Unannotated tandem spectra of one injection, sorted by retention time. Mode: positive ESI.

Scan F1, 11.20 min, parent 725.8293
123.041, 0.04 | 132.987, 0.01 | 137.056, 0.02 | 151.073, 0.01 | 179.068, 0.01 | 181.083, 0.02 | 183.061, 0.01 | 193.082, 0.02 | 195.098, 0.02 | 197.075, 0.02 | 207.100, 0.01 | 209.080, 0.01 | 211.095, 0.01 | 226.951, 0.01 | 237.107, 0.02 | 295.150, 0.02 | 311.147, 0.01 | 329.160, 0.01 | 351.180, 0.01 | 685.437, 0.13 | 686.444, 0.06 | 687.441, 0.02 | 706.146, 0.02 | 723.377, 0.01 | 723.482, 0.01 | 723.996, 0.07 | 724.244, 0.10 | 725.829, 1.00

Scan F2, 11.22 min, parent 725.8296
123.042, 0.03 | 137.056, 0.01 | 179.067, 0.01 | 181.081, 0.03 | 193.083, 0.01 | 195.098, 0.01 | 197.077, 0.02 | 209.078, 0.02 | 211.094, 0.01 | 223.095, 0.02 | 226.951, 0.01 | 237.108, 0.02 | 253.101, 0.01 | 255.118, 0.01 | 323.146, 0.01 | 351.178, 0.01 | 367.173, 0.01 | 369.187, 0.01 | 385.185, 0.01 | 685.436, 0.08 | 686.437, 0.05 | 687.440, 0.01 | 706.142, 0.01 | 706.473, 0.01 | 723.380, 0.01 | 723.993, 0.07 | 724.245, 0.10 | 725.830, 1.00

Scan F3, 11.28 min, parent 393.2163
90.976, 0.28 | 123.042, 0.60 | 163.071, 0.27 | 165.050, 0.23 | 177.088, 0.31 | 179.066, 0.35 | 179.105, 0.25 | 181.084, 0.31 | 191.068, 0.37 | 193.081, 0.37 | 195.098, 0.32 | 207.097, 0.38 | 209.075, 0.32 | 221.114, 0.37 | 223.093, 0.43 | 235.092, 0.33 | 237.106, 0.45 | 251.125, 0.39 | 277.144, 0.34 | 277.174, 0.29 | 307.150, 0.29 | 333.169, 0.28 | 333.235, 0.31 | 335.183, 1.00 | 390.265, 0.23 | 391.200, 0.66 | 391.249, 0.93 | 391.316, 0.30

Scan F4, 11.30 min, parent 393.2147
90.977, 0.23 | 121.063, 0.31 | 123.041, 0.61 | 163.073, 0.40 | 177.089, 0.23 | 179.065, 0.38 | 191.069, 0.27 | 193.082, 0.36 | 207.097, 0.27 | 209.078, 0.87 | 221.112, 0.45 | 223.093, 0.65 | 237.108, 0.33 | 249.110, 0.32 | 251.089, 0.25 | 263.123, 0.36 | 263.158, 0.30 | 265.104, 0.28 | 277.139, 0.34 | 279.158, 0.38 | 291.153, 0.29 | 307.151, 0.27 | 333.199, 0.45 | 334.203, 0.22 | 335.181, 0.57 | 391.202, 0.79 | 391.243, 1.00 | 391.284, 0.70

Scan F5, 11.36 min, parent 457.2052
121.063, 0.27 | 123.041, 1.00 | 137.056, 0.54 | 138.065, 0.17 | 165.052, 0.16 | 177.087, 0.30 | 179.068, 0.23 | 181.083, 0.68 | 183.061, 0.30 | 191.101, 0.14 | 193.083, 0.32 | 195.100, 0.23 | 197.077, 0.53 | 209.078, 0.46 | 211.092, 0.15 | 223.092, 0.20 | 237.111, 0.28 | 251.125, 0.16 | 253.102, 0.15 | 253.140, 0.15 | 255.121, 0.55 | 267.121, 0.45 | 269.134, 0.27 | 295.150, 0.17 | 325.164, 0.18 | 329.157, 0.18 | 455.226, 0.32 | 455.337, 0.20

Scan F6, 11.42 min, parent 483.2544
121.063, 0.18 | 123.041, 1.00 | 137.057, 0.28 | 163.072, 0.22 | 177.089, 0.21 | 179.068, 0.33 | 179.103, 0.28 | 181.085, 0.62 | 183.063, 0.32 | 193.082, 0.34 | 195.095, 0.22 | 197.075, 0.20 | 205.085, 0.19 | 209.079, 0.42 | 223.093, 0.38 | 237.110, 0.46 | 251.089, 0.17 | 251.124, 0.14 | 253.107, 0.17 | 253.139, 0.16 | 255.119, 0.33 | 291.157, 0.16 | 295.149, 0.26 | 311.145, 0.14 | 335.179, 0.15 | 351.180, 0.21 | 481.263, 0.68 | 483.253, 0.30

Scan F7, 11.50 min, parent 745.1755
123.041, 0.03 | 137.058, 0.02 | 181.083, 0.02 | 183.062, 0.01 | 193.082, 0.01 | 195.098, 0.02 | 197.079, 0.02 | 209.077, 0.02 | 221.116, 0.01 | 223.093, 0.01 | 226.952, 0.01 | 237.107, 0.01 | 251.124, 0.01 | 255.120, 0.02 | 267.120, 0.02 | 269.137, 0.01 | 295.150, 0.01 | 309.167, 0.01 | 329.157, 0.02 | 387.200, 0.01 | 443.227, 0.01 | 724.496, 0.01 | 741.656, 0.01 | 742.638, 0.01 | 742.682, 0.01 | 743.488, 0.02 | 743.626, 0.02 | 745.177, 1.00

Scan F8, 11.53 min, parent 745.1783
123.041, 0.02 | 137.057, 0.02 | 177.089, 0.01 | 179.069, 0.01 | 181.083, 0.01 | 183.061, 0.01 | 195.098, 0.01 | 197.078, 0.02 | 211.093, 0.01 | 226.951, 0.01 | 237.110, 0.01 | 251.123, 0.01 | 253.103, 0.01 | 255.120, 0.01 | 267.117, 0.01 | 269.136, 0.01 | 271.114, 0.01 | 295.152, 0.01 | 329.155, 0.01 | 345.152, 0.01 | 381.190, 0.01 | 385.183, 0.01 | 387.198, 0.01 | 741.667, 0.01 | 742.673, 0.01 | 743.378, 0.01 | 743.622, 0.01 | 745.177, 1.00

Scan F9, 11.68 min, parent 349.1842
123.040, 0.04 | 123.077, 0.02 | 149.097, 0.01 | 163.071, 0.02 | 181.085, 0.04 | 191.066, 0.02 | 193.083, 0.03 | 203.103, 0.01 | 209.076, 0.02 | 211.093, 0.02 | 221.075, 0.01 | 221.113, 0.03 | 223.093, 0.03 | 235.100, 0.02 | 237.109, 0.02 | 247.129, 0.01 | 277.140, 0.01 | 279.121, 0.03 | 289.142, 0.05 | 291.119, 0.05 | 291.155, 0.04 | 292.159, 0.02 | 293.135, 0.04 | 303.191, 0.02 | 347.174, 0.09 | 347.213, 0.06 | 347.253, 0.03 | 349.183, 1.00

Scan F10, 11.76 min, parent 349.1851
123.041, 0.04 | 123.081, 0.02 | 165.050, 0.02 | 177.086, 0.02 | 179.069, 0.02 | 181.083, 0.02 | 191.068, 0.03 | 193.088, 0.03 | 195.100, 0.03 | 205.080, 0.02 | 209.081, 0.02 | 211.094, 0.02 | 221.113, 0.02 | 223.093, 0.05 | 235.095, 0.04 | 235.128, 0.05 | 237.111, 0.02 | 251.123, 0.02 | 283.114, 0.02 | 289.175, 0.02 | 290.144, 0.02 | 291.121, 0.03 | 291.157, 0.07 | 293.138, 0.08 | 347.177, 0.07 | 347.215, 0.06 | 347.254, 0.05 | 349.184, 1.00

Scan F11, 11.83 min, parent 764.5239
123.041, 0.03 | 137.056, 0.02 | 159.039, 0.01 | 177.088, 0.01 | 179.065, 0.01 | 181.083, 0.02 | 193.082, 0.01 | 195.097, 0.02 | 197.077, 0.02 | 209.080, 0.01 | 211.092, 0.02 | 221.113, 0.01 | 223.092, 0.01 | 237.111, 0.01 | 253.103, 0.01 | 255.122, 0.02 | 267.120, 0.01 | 295.152, 0.01 | 329.156, 0.02 | 341.155, 0.01 | 369.188, 0.01 | 387.201, 0.01 | 403.199, 0.01 | 443.227, 0.01 | 760.770, 0.01 | 761.024, 0.01 | 761.378, 0.01 | 764.525, 1.00

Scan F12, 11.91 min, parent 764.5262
121.061, 0.01 | 123.040, 0.04 | 137.056, 0.02 | 179.067, 0.02 | 181.084, 0.03 | 195.097, 0.01 | 197.079, 0.03 | 209.078, 0.02 | 211.093, 0.02 | 223.094, 0.01 | 226.950, 0.02 | 235.129, 0.01 | 237.110, 0.02 | 253.101, 0.01 | 255.120, 0.03 | 267.120, 0.01 | 313.162, 0.01 | 329.157, 0.02 | 369.187, 0.02 | 385.180, 0.01 | 387.197, 0.01 | 403.193, 0.03 | 423.190, 0.01 | 461.238, 0.01 | 760.765, 0.01 | 761.015, 0.02 | 761.266, 0.02 | 764.524, 1.00

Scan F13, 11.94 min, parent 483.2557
121.062, 0.19 | 123.041, 1.00 | 137.057, 0.30 | 165.050, 0.20 | 177.088, 0.27 | 179.068, 0.46 | 181.082, 0.65 | 183.064, 0.18 | 193.083, 0.42 | 195.099, 0.48 | 197.080, 0.28 | 209.078, 0.42 | 221.114, 0.28 | 223.093, 0.45 | 235.097, 0.28 | 235.131, 0.30 | 237.110, 0.61 | 253.103, 0.37 | 255.119, 0.38 | 267.119, 0.21 | 281.134, 0.17 | 295.149, 0.31 | 309.163, 0.23 | 311.147, 0.18 | 323.147, 0.20 | 351.177, 0.21 | 481.262, 0.63 | 483.253, 0.18

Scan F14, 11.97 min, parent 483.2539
121.062, 0.20 | 123.042, 0.67 | 137.056, 0.36 | 163.073, 0.20 | 164.077, 0.12 | 165.053, 0.14 | 177.088, 0.28 | 179.067, 0.17 | 181.083, 0.48 | 193.082, 0.27 | 195.061, 0.12 | 195.098, 0.17 | 197.078, 0.22 | 209.077, 0.27 | 223.092, 0.26 | 235.093, 0.18 | 235.128, 0.31 | 237.107, 0.53 | 251.124, 0.25 | 253.103, 0.16 | 255.118, 0.12 | 267.120, 0.12 | 277.139, 0.22 | 279.154, 0.18 | 293.135, 0.17 | 295.153, 0.24 | 481.260, 1.00 | 483.257, 0.34

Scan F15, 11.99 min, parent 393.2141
90.976, 0.03 | 123.040, 0.06 | 123.082, 0.03 | 137.055, 0.03 | 163.072, 0.05 | 177.087, 0.04 | 179.103, 0.04 | 181.081, 0.03 | 191.029, 0.04 | 193.083, 0.06 | 207.098, 0.03 | 209.077, 0.09 | 221.112, 0.04 | 223.094, 0.05 | 235.129, 0.04 | 237.110, 0.06 | 261.142, 0.03 | 263.162, 0.03 | 265.103, 0.04 | 277.141, 0.04 | 277.175, 0.03 | 291.155, 0.03 | 333.165, 0.05 | 333.201, 0.06 | 335.181, 0.04 | 391.199, 0.08 | 391.246, 0.11 | 393.209, 1.00

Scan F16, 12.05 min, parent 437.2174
121.064, 0.23 | 123.042, 1.00 | 137.057, 0.32 | 163.073, 0.31 | 164.077, 0.26 | 165.053, 0.27 | 177.086, 0.38 | 179.068, 0.43 | 181.083, 0.40 | 191.066, 0.47 | 193.083, 0.66 | 197.082, 0.23 | 205.082, 0.25 | 209.079, 0.75 | 223.093, 0.36 | 235.131, 0.25 | 237.111, 0.76 | 249.106, 0.28 | 251.088, 0.26 | 251.122, 0.37 | 267.116, 0.33 | 277.140, 0.26 | 293.173, 0.23 | 295.153, 0.30 | 309.132, 0.25 | 435.198, 0.47 | 435.235, 0.80 | 435.312, 0.23

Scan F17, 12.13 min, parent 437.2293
123.040, 0.11 | 137.058, 0.02 | 163.071, 0.03 | 177.089, 0.04 | 179.067, 0.04 | 179.102, 0.03 | 181.081, 0.06 | 184.886, 0.03 | 191.070, 0.03 | 193.082, 0.08 | 195.098, 0.05 | 197.079, 0.04 | 207.137, 0.02 | 209.077, 0.10 | 221.115, 0.05 | 235.091, 0.04 | 235.131, 0.04 | 237.108, 0.04 | 249.109, 0.03 | 251.119, 0.03 | 267.118, 0.03 | 277.137, 0.02 | 307.152, 0.06 | 325.164, 0.02 | 377.195, 0.03 | 377.267, 0.03 | 435.223, 0.07 | 437.234, 1.00

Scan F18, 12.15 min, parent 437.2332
121.063, 0.02 | 123.040, 0.09 | 163.073, 0.03 | 164.082, 0.03 | 165.088, 0.03 | 177.088, 0.03 | 181.082, 0.04 | 184.887, 0.11 | 185.889, 0.03 | 191.067, 0.04 | 193.081, 0.10 | 197.077, 0.03 | 209.080, 0.05 | 211.093, 0.02 | 223.092, 0.04 | 235.094, 0.03 | 235.131, 0.04 | 237.109, 0.07 | 251.127, 0.04 | 252.877, 0.02 | 255.118, 0.02 | 267.120, 0.03 | 277.138, 0.02 | 295.152, 0.02 | 323.148, 0.02 | 435.212, 0.10 | 435.273, 0.03 | 437.236, 1.00

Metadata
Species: Mus musculus
Instrument: maXis
Preparation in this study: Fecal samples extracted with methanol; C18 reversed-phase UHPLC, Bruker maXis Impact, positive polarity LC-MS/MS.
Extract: methanol
Material: feces
Method: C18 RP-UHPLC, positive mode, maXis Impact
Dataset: SEED Mouse Fecal
Repository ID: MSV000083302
